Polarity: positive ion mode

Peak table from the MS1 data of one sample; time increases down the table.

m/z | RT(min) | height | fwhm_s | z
184.986 | 9.59 | 1.6e1 | 10 | -
113.019 | 9.59 | 1.2e1 | 4 | -
139.991 | 9.61 | 2.3e1 | 5 | -
140.959 | 9.61 | 7.8e0 | 5 | -
158.006 | 9.61 | 3.1e1 | 6 | -
130.010 | 9.61 | 2.3e1 | 4 | -
171.993 | 9.61 | 9.9e0 | 3 | -
143.966 | 9.62 | 1.5e1 | 8 | -
141.963 | 9.63 | 4.3e1 | 6 | -
140.996 | 9.65 | 1.0e1 | 5 | -
165.991 | 9.65 | 8.1e0 | 6 | -
101.076 | 9.67 | 7.6e0 | 5 | -
115.972 | 9.71 | 2.1e1 | 4 | -
159.971 | 9.71 | 1.4e1 | 5 | -
275.201 | 9.73 | 8.1e0 | 4 | -
112.966 | 9.75 | 1.2e1 | 3 | -
130.018 | 9.76 | 1.5e1 | 5 | -
102.016 | 9.76 | 1.3e1 | 3 | -
236.933 | 9.76 | 7.1e0 | 4 | -
159.974 | 9.78 | 1.1e1 | 4 | -
165.987 | 9.80 | 7.1e0 | 3 | -
141.961 | 9.81 | 4.1e1 | 6 | -
145.940 | 9.81 | 1.4e1 | 3 | -
101.077 | 9.81 | 7.3e0 | 5 | -
111.524 | 9.82 | 2.4e1 | 33 | -
154.988 | 9.83 | 2.1e1 | 5 | -
183.082 | 9.83 | 3.3e1 | 6 | -
159.965 | 9.83 | 1.2e1 | 4 | -
102.021 | 9.84 | 1.4e1 | 5 | -
100.515 | 9.85 | 2.5e1 | 11 | -
258.889 | 9.85 | 8.1e0 | 4 | -
139.991 | 9.87 | 2.6e1 | 12 | -
115.969 | 9.89 | 2.0e1 | 14 | -
159.969 | 9.89 | 1.2e1 | 4 | -
141.967 | 9.90 | 4.2e1 | 5 | 1
130.014 | 9.90 | 2.5e1 | 6 | -
241.883 | 9.90 | 1.5e1 | 3 | -
145.937 | 9.91 | 8.1e0 | 5 | -
143.957 | 9.92 | 1.5e1 | 5 | -
140.998 | 9.92 | 1.2e1 | 4 | -
199.985 | 9.94 | 9.1e0 | 5 | -
128.956 | 9.98 | 4.1e1 | 22 | -
112.519 | 9.98 | 8.4e0 | 10 | -
169.979 | 9.99 | 1.1e1 | 8 | -
112.022 | 10.00 | 6.0e1 | 23 | -
186.956 | 10.00 | 3.6e1 | 4 | -
113.019 | 10.00 | 1.2e1 | 15 | -
101.075 | 10.00 | 7.4e0 | 8 | -
113.015 | 10.00 | 8.1e0 | 7 | -
460.244 | 10.03 | 2.7e1 | 5 | -
186.960 | 10.05 | 3.5e1 | 5 | -
143.965 | 10.06 | 2.1e1 | 6 | -
115.973 | 10.07 | 1.8e1 | 7 | -
165.991 | 10.07 | 7.1e0 | 2 | -
141.961 | 10.09 | 4.1e1 | 8 | -
184.983 | 10.09 | 1.9e1 | 7 | -
113.024 | 10.09 | 1.4e1 | 3 | -
142.980 | 10.10 | 7.1e0 | 5 | -
184.989 | 10.11 | 1.1e1 | 4 | -
140.999 | 10.11 | 9.4e0 | 5 | -
159.969 | 10.11 | 9.1e0 | 5 | -
114.969 | 10.11 | 8.4e0 | 3 | -
115.970 | 10.11 | 1.8e1 | 7 | -
112.971 | 10.12 | 1.4e1 | 4 | -
128.958 | 10.13 | 4.3e1 | 9 | -
135.126 | 10.13 | 7.1e0 | 3 | -
112.961 | 10.15 | 1.2e1 | 6 | -
191.183 | 10.15 | 8.1e0 | 5 | -
101.073 | 10.16 | 7.3e0 | 5 | -
111.989 | 10.17 | 1.7e1 | 13 | -
130.009 | 10.20 | 2.2e1 | 7 | -
142.967 | 10.20 | 8.1e0 | 4 | -
164.002 | 10.20 | 7.1e0 | 4 | -
186.961 | 10.22 | 3.9e1 | 8 | -
184.988 | 10.22 | 2.2e1 | 3 | -
243.879 | 10.22 | 1.1e1 | 3 | -
139.990 | 10.23 | 2.8e1 | 5 | -
135.119 | 10.23 | 1.5e1 | 5 | -
337.223 | 10.24 | 4.8e1 | 4 | -
112.968 | 10.24 | 1.2e1 | 7 | -
113.019 | 10.24 | 1.1e1 | 5 | -
130.972 | 10.25 | 3.6e1 | 13 | -
100.518 | 10.25 | 1.7e1 | 5 | -
143.045 | 10.25 | 9.1e0 | 3 | -
360.299 | 10.26 | 5.1e1 | 3 | -
141.961 | 10.26 | 2.8e1 | 7 | -
130.012 | 10.26 | 1.9e1 | 11 | -
102.016 | 10.27 | 1.3e1 | 6 | -
145.934 | 10.27 | 1.1e1 | 4 | -
101.077 | 10.27 | 9.1e0 | 4 | -
516.288 | 10.27 | 1.9e1 | 3 | -
126.964 | 10.27 | 7.1e0 | 9 | -
705.286 | 10.28 | 5.3e1 | 8 | -
366.127 | 10.28 | 5.2e1 | 3 | -
368.128 | 10.28 | 5.0e1 | 4 | 2
677.327 | 10.28 | 4.9e1 | 4 | -
704.276 | 10.28 | 3.9e1 | 5 | -
571.209 | 10.28 | 3.2e1 | 5 | -
569.202 | 10.28 | 2.6e1 | 5 | -
706.770 | 10.28 | 1.7e1 | 4 | -
365.634 | 10.28 | 9.8e0 | 2 | -
1370.657 | 10.28 | 7.1e0 | 4 | -
515.293 | 10.29 | 3.9e1 | 3 | -
115.966 | 10.29 | 1.9e1 | 4 | -
742.230 | 10.29 | 1.1e1 | 3 | -
358.147 | 10.30 | 1.1e1 | 6 | -
830.134 | 10.30 | 1.0e1 | 4 | -
366.133 | 10.31 | 5.4e1 | 3 | -
186.961 | 10.31 | 3.1e1 | 4 | -
360.300 | 10.31 | 2.8e1 | 5 | -
145.953 | 10.31 | 8.1e0 | 4 | -
141.965 | 10.32 | 4.2e1 | 11 | -
100.017 | 10.32 | 8.4e0 | 3 | -
404.324 | 10.33 | 2.2e1 | 4 | -
381.252 | 10.35 | 3.1e1 | 4 | -
144.987 | 10.35 | 1.3e1 | 4 | -
516.299 | 10.35 | 1.0e1 | 5 | -
696.351 | 10.36 | 1.6e1 | 4 | -
102.095 | 10.36 | 7.6e0 | 3 | -
474.235 | 10.37 | 9.1e0 | 3 | -
171.988 | 10.37 | 7.1e0 | 8 | -
701.291 | 10.38 | 3.5e1 | 4 | -
366.132 | 10.38 | 2.9e1 | 4 | -
515.285 | 10.38 | 2.7e1 | 3 | -
570.224 | 10.38 | 1.1e1 | 3 | -
117.941 | 10.38 | 7.8e0 | 4 | -
678.342 | 10.38 | 1.7e1 | 4 | -
336.251 | 10.38 | 1.3e1 | 4 | -
115.971 | 10.39 | 1.9e1 | 4 | -
165.985 | 10.39 | 1.2e1 | 2 | -
540.246 | 10.39 | 7.1e0 | 5 | -
143.960 | 10.41 | 1.8e1 | 9 | -
114.976 | 10.41 | 8.0e0 | 2 | -
117.967 | 10.42 | 8.1e0 | 5 | -
128.956 | 10.43 | 3.8e1 | 19 | -
139.994 | 10.43 | 2.3e1 | 8 | -
381.244 | 10.43 | 1.5e1 | 3 | -
492.251 | 10.44 | 2.7e1 | 5 | -
140.998 | 10.44 | 1.3e1 | 3 | -
140.958 | 10.45 | 1.0e1 | 2 | -
158.004 | 10.46 | 3.5e1 | 22 | -
492.241 | 10.46 | 3.1e1 | 4 | 1
130.972 | 10.47 | 3.3e1 | 5 | -
101.078 | 10.47 | 9.1e0 | 4 | -
521.231 | 10.48 | 2.4e1 | 3 | -
154.992 | 10.48 | 1.7e1 | 4 | -
113.018 | 10.48 | 1.0e1 | 4 | -
102.017 | 10.48 | 1.0e1 | 14 | -
100.014 | 10.49 | 8.6e0 | 3 | -
100.514 | 10.50 | 2.8e1 | 5 | -
115.969 | 10.50 | 2.0e1 | 9 | -
117.963 | 10.50 | 9.1e0 | 4 | -
184.984 | 10.53 | 1.6e1 | 7 | -
169.979 | 10.53 | 9.9e0 | 11 | -
516.291 | 10.54 | 1.1e1 | 4 | -
659.317 | 10.55 | 3.5e1 | 5 | -
733.257 | 10.55 | 2.2e1 | 4 | -
243.209 | 10.55 | 2.0e1 | 6 | -
516.305 | 10.55 | 1.9e1 | 4 | -
706.790 | 10.55 | 1.5e1 | 3 | -
498.300 | 10.55 | 9.1e0 | 3 | -
705.287 | 10.56 | 4.4e1 | 5 | -
659.331 | 10.56 | 2.8e1 | 7 | -
366.132 | 10.56 | 2.7e1 | 6 | 2
704.787 | 10.56 | 2.4e1 | 5 | -
1375.607 | 10.56 | 1.4e1 | 4 | -
262.221 | 10.56 | 1.4e1 | 7 | -
569.214 | 10.57 | 2.6e1 | 5 | -
595.250 | 10.57 | 2.3e1 | 4 | -
577.244 | 10.57 | 1.8e1 | 6 | -
728.250 | 10.57 | 1.7e1 | 4 | -
285.111 | 10.58 | 8.1e0 | 6 | -
705.796 | 10.59 | 1.8e1 | 5 | -
111.983 | 10.59 | 1.0e1 | 5 | -
154.991 | 10.60 | 1.7e1 | 6 | -
165.981 | 10.60 | 9.1e0 | 4 | -
186.961 | 10.62 | 3.4e1 | 8 | -
115.968 | 10.63 | 1.8e1 | 8 | -
153.984 | 10.63 | 9.1e0 | 4 | -
130.015 | 10.65 | 1.5e1 | 4 | -
184.984 | 10.65 | 1.9e1 | 7 | -
715.254 | 10.65 | 9.1e0 | 7 | -
368.626 | 10.66 | 7.1e0 | 3 | -
158.007 | 10.67 | 3.5e1 | 11 | -
137.966 | 10.67 | 8.1e0 | 6 | -
143.048 | 10.67 | 7.8e0 | 3 | -
595.254 | 10.68 | 2.0e1 | 5 | -
732.226 | 10.68 | 1.0e1 | 2 | -
128.956 | 10.69 | 3.0e1 | 22 | -
130.009 | 10.71 | 1.7e1 | 4 | -
477.251 | 10.73 | 2.7e1 | 4 | -
241.878 | 10.73 | 1.3e1 | 4 | -
117.959 | 10.76 | 6.5e0 | 8 | -
186.958 | 10.77 | 3.9e1 | 4 | -
143.968 | 10.78 | 1.7e1 | 4 | -
492.248 | 10.78 | 1.5e1 | 5 | -
112.522 | 10.78 | 1.4e1 | 7 | -
158.004 | 10.79 | 3.1e1 | 12 | -
169.985 | 10.81 | 9.1e0 | 6 | -
113.019 | 10.82 | 1.1e1 | 2 | -
114.972 | 10.82 | 6.1e0 | 3 | -
182.972 | 10.82 | 1.9e1 | 4 | -
153.984 | 10.82 | 1.1e1 | 5 | -
139.991 | 10.83 | 2.8e1 | 15 | -
101.073 | 10.83 | 1.0e1 | 4 | -
130.967 | 10.86 | 2.0e1 | 4 | -
130.009 | 10.87 | 1.6e1 | 6 | -
241.882 | 10.88 | 2.2e1 | 3 | -
130.975 | 10.89 | 2.5e1 | 5 | -
111.526 | 10.89 | 2.4e1 | 16 | -
112.525 | 10.89 | 1.3e1 | 4 | -
115.971 | 10.91 | 2.1e1 | 19 | -
141.965 | 10.92 | 4.5e1 | 6 | -
169.978 | 10.92 | 1.0e1 | 5 | -
130.971 | 10.93 | 3.1e1 | 16 | -
143.964 | 10.93 | 2.6e1 | 7 | -
112.521 | 10.93 | 1.1e1 | 4 | -
112.959 | 10.93 | 9.1e0 | 5 | -
351.132 | 10.93 | 2.3e1 | 6 | -
241.886 | 10.93 | 1.4e1 | 4 | -
128.957 | 10.94 | 2.6e1 | 7 | -
348.123 | 10.95 | 1.9e1 | 5 | -
141.961 | 10.97 | 5.3e1 | 4 | -
130.014 | 10.97 | 1.3e1 | 11 | -
116.979 | 10.97 | 6.1e0 | 5 | -
1016.448 | 10.98 | 7.1e0 | 3 | -
169.982 | 10.99 | 9.4e0 | 5 | -
100.014 | 10.99 | 8.4e0 | 10 | -
112.970 | 11.00 | 1.2e1 | 4 | -
113.971 | 11.01 | 4.4e1 | 12 | -
100.514 | 11.01 | 2.9e1 | 14 | -
114.018 | 11.01 | 7.1e0 | 3 | -
114.970 | 11.02 | 7.1e0 | 7 | -
114.984 | 11.03 | 6.1e0 | 6 | -
186.960 | 11.04 | 2.9e1 | 4 | -
139.989 | 11.04 | 2.9e1 | 4 | -
159.968 | 11.06 | 1.1e1 | 4 | -
111.524 | 11.08 | 2.2e1 | 13 | -
461.166 | 11.08 | 9.5e0 | 2 | -
487.219 | 11.09 | 6.0e1 | 7 | 1
558.140 | 11.09 | 2.6e1 | 2 | -
335.241 | 11.09 | 1.9e1 | 4 | -
117.963 | 11.09 | 8.1e0 | 4 | -
112.973 | 11.09 | 7.1e0 | 4 | -
100.513 | 11.09 | 2.3e1 | 4 | -
561.137 | 11.09 | 2.1e1 | 5 | -
111.991 | 11.09 | 1.1e1 | 7 | -
165.993 | 11.09 | 7.3e0 | 6 | -
100.516 | 11.10 | 2.4e1 | 7 | -
469.216 | 11.11 | 3.3e1 | 7 | -
130.013 | 11.12 | 2.0e1 | 5 | -
140.991 | 11.12 | 1.6e1 | 4 | -
241.882 | 11.15 | 1.6e1 | 4 | -
112.966 | 11.15 | 1.3e1 | 5 | -
114.981 | 11.15 | 7.1e0 | 2 | -
141.966 | 11.16 | 4.9e1 | 12 | -
128.957 | 11.16 | 2.8e1 | 3 | -
125.974 | 11.16 | 8.1e0 | 9 | -
111.528 | 11.17 | 2.2e1 | 5 | -
169.974 | 11.18 | 9.1e0 | 6 | -
337.262 | 11.19 | 4.3e1 | 4 | 1
982.465 | 11.19 | 1.9e1 | 5 | -
559.143 | 11.19 | 1.6e1 | 3 | -
561.146 | 11.20 | 1.6e1 | 4 | -
158.005 | 11.20 | 2.4e1 | 5 | -
338.255 | 11.20 | 1.0e1 | 7 | -
110.023 | 11.21 | 3.7e1 | 70 | -
102.020 | 11.22 | 1.2e1 | 4 | -
542.296 | 11.24 | 4.3e1 | 4 | -
619.215 | 11.24 | 2.4e1 | 5 | -
604.203 | 11.24 | 8.8e0 | 4 | -
452.222 | 11.25 | 4.4e1 | 7 | -
412.194 | 11.25 | 3.2e1 | 5 | -
186.957 | 11.25 | 2.6e1 | 6 | -
128.955 | 11.25 | 2.5e1 | 10 | -
563.243 | 11.25 | 8.1e0 | 5 | -
635.162 | 11.26 | 4.6e1 | 8 | -
143.960 | 11.26 | 1.7e1 | 4 | -
1014.724 | 11.26 | 1.0e1 | 4 | -
633.161 | 11.26 | 4.4e1 | 7 | -
601.222 | 11.26 | 3.7e1 | 10 | 1
240.093 | 11.26 | 1.9e1 | 7 | -
632.149 | 11.27 | 3.7e1 | 9 | -
184.989 | 11.27 | 2.0e1 | 8 | -
111.984 | 11.27 | 1.4e1 | 15 | -
100.019 | 11.28 | 1.3e1 | 9 | -
113.970 | 11.29 | 4.4e1 | 17 | -
130.013 | 11.29 | 2.0e1 | 5 | -
636.170 | 11.30 | 1.7e1 | 8 | -
243.880 | 11.30 | 7.1e0 | 12 | -
182.974 | 11.31 | 1.6e1 | 6 | -
117.964 | 11.31 | 6.8e0 | 4 | -
111.525 | 11.31 | 3.1e1 | 18 | -
141.961 | 11.31 | 2.8e1 | 3 | -
112.520 | 11.31 | 1.8e1 | 10 | -
336.243 | 11.31 | 7.1e0 | 4 | -
186.961 | 11.32 | 3.1e1 | 4 | -
581.233 | 11.32 | 1.9e1 | 3 | -
116.978 | 11.32 | 7.1e0 | 3 | -
515.283 | 11.33 | 1.0e1 | 4 | -
337.265 | 11.34 | 3.0e1 | 5 | -
130.015 | 11.34 | 1.1e1 | 4 | -
117.970 | 11.34 | 7.1e0 | 3 | -
110.026 | 11.35 | 2.6e1 | 5 | -
101.509 | 11.35 | 7.8e0 | 3 | -
100.014 | 11.35 | 7.5e0 | 4 | -
139.991 | 11.36 | 3.1e1 | 18 | -
637.153 | 11.36 | 2.3e1 | 3 | -
143.960 | 11.37 | 2.3e1 | 4 | -
229.136 | 11.37 | 8.0e0 | 6 | -
141.968 | 11.39 | 4.4e1 | 6 | -
113.023 | 11.41 | 1.6e1 | 9 | -
355.270 | 11.41 | 7.1e0 | 3 | -
470.223 | 11.42 | 9.1e0 | 2 | -
141.961 | 11.42 | 4.3e1 | 9 | -
333.231 | 11.43 | 5.7e1 | 11 | -
527.195 | 11.43 | 2.8e1 | 5 | -
143.961 | 11.45 | 2.4e1 | 6 | -
334.229 | 11.45 | 1.6e1 | 4 | -
469.214 | 11.46 | 4.9e1 | 8 | -
529.226 | 11.46 | 4.2e1 | 5 | -
110.022 | 11.46 | 3.1e1 | 38 | -
143.966 | 11.46 | 2.4e1 | 8 | -
500.251 | 11.46 | 2.0e1 | 3 | -
140.997 | 11.46 | 2.0e1 | 8 | -
112.523 | 11.47 | 1.4e1 | 11 | -
101.078 | 11.47 | 1.1e1 | 5 | -
139.990 | 11.48 | 3.2e1 | 8 | -
153.976 | 11.48 | 8.1e0 | 3 | -
158.009 | 11.48 | 2.5e1 | 5 | -
115.971 | 11.48 | 2.2e1 | 21 | -
128.958 | 11.48 | 2.2e1 | 4 | -
102.021 | 11.49 | 1.1e1 | 3 | -
156.966 | 11.49 | 9.1e0 | 3 | -
452.219 | 11.50 | 2.7e1 | 6 | -
287.623 | 11.50 | 1.5e1 | 5 | -
619.228 | 11.50 | 1.2e1 | 3 | -
560.148 | 11.51 | 1.6e1 | 9 | -
182.965 | 11.51 | 1.4e1 | 5 | -
490.239 | 11.51 | 1.0e1 | 6 | -
548.256 | 11.51 | 9.1e0 | 4 | -
113.019 | 11.52 | 1.8e1 | 12 | -
114.971 | 11.52 | 7.1e0 | 4 | -
128.954 | 11.53 | 2.0e1 | 11 | -
101.012 | 11.53 | 8.1e0 | 4 | -
100.014 | 11.53 | 7.7e0 | 6 | -
113.968 | 11.54 | 3.9e1 | 13 | -
241.884 | 11.54 | 1.3e1 | 3 | -
137.979 | 11.54 | 1.1e1 | 3 | -
302.968 | 11.54 | 6.1e0 | 4 | -
130.011 | 11.55 | 1.4e1 | 4 | -
102.017 | 11.55 | 7.1e0 | 4 | -
336.247 | 11.57 | 3.9e1 | 3 | -
515.300 | 11.57 | 1.9e1 | 5 | -
145.952 | 11.57 | 1.3e1 | 3 | -
113.971 | 11.58 | 3.8e1 | 9 | -
158.003 | 11.58 | 2.5e1 | 2 | -
511.223 | 11.58 | 1.5e1 | 4 | -
141.000 | 11.58 | 1.3e1 | 8 | -
498.278 | 11.58 | 1.2e1 | 7 | -
311.018 | 11.58 | 1.1e1 | 4 | -
261.216 | 11.59 | 5.9e1 | 7 | -
262.215 | 11.59 | 1.4e1 | 3 | -
543.752 | 11.59 | 1.2e1 | 4 | -
285.111 | 11.59 | 9.1e0 | 2 | -
141.008 | 11.59 | 8.1e0 | 5 | -
117.960 | 11.59 | 1.1e1 | 4 | -
130.009 | 11.60 | 9.1e0 | 2 | -
101.072 | 11.60 | 8.1e0 | 4 | -
158.964 | 11.61 | 5.8e1 | 12 | -
184.986 | 11.64 | 2.8e1 | 5 | -
286.115 | 11.64 | 1.0e1 | 3 | -
143.964 | 11.64 | 2.8e1 | 5 | -
579.248 | 11.65 | 5.6e1 | 11 | 1
114.017 | 11.65 | 8.1e0 | 2 | -
620.256 | 11.66 | 9.1e0 | 5 | -
110.523 | 11.66 | 7.1e0 | 6 | -
139.992 | 11.67 | 4.1e1 | 15 | -
115.973 | 11.67 | 2.0e1 | 7 | -
141.963 | 11.69 | 5.2e1 | 19 | -
111.525 | 11.69 | 2.9e1 | 28 | -
112.522 | 11.70 | 1.5e1 | 2 | -
100.016 | 11.71 | 9.1e0 | 13 | -
145.953 | 11.72 | 1.4e1 | 7 | -
337.258 | 11.73 | 5.8e1 | 5 | -
113.970 | 11.73 | 3.7e1 | 24 | -
101.518 | 11.73 | 1.0e1 | 3 | -
158.966 | 11.74 | 5.5e1 | 4 | -
579.255 | 11.74 | 2.7e1 | 5 | -
113.023 | 11.75 | 1.8e1 | 5 | -
117.965 | 11.75 | 1.3e1 | 11 | -
159.966 | 11.75 | 9.1e0 | 9 | -
110.026 | 11.76 | 2.6e1 | 6 | -
141.002 | 11.76 | 1.5e1 | 7 | -
350.139 | 11.76 | 9.1e0 | 3 | -
138.981 | 11.77 | 8.1e0 | 4 | -
522.243 | 11.80 | 4.1e1 | 8 | -
158.961 | 11.80 | 5.5e1 | 3 | -
101.015 | 11.81 | 7.1e0 | 5 | -
184.986 | 11.82 | 3.0e1 | 18 | -
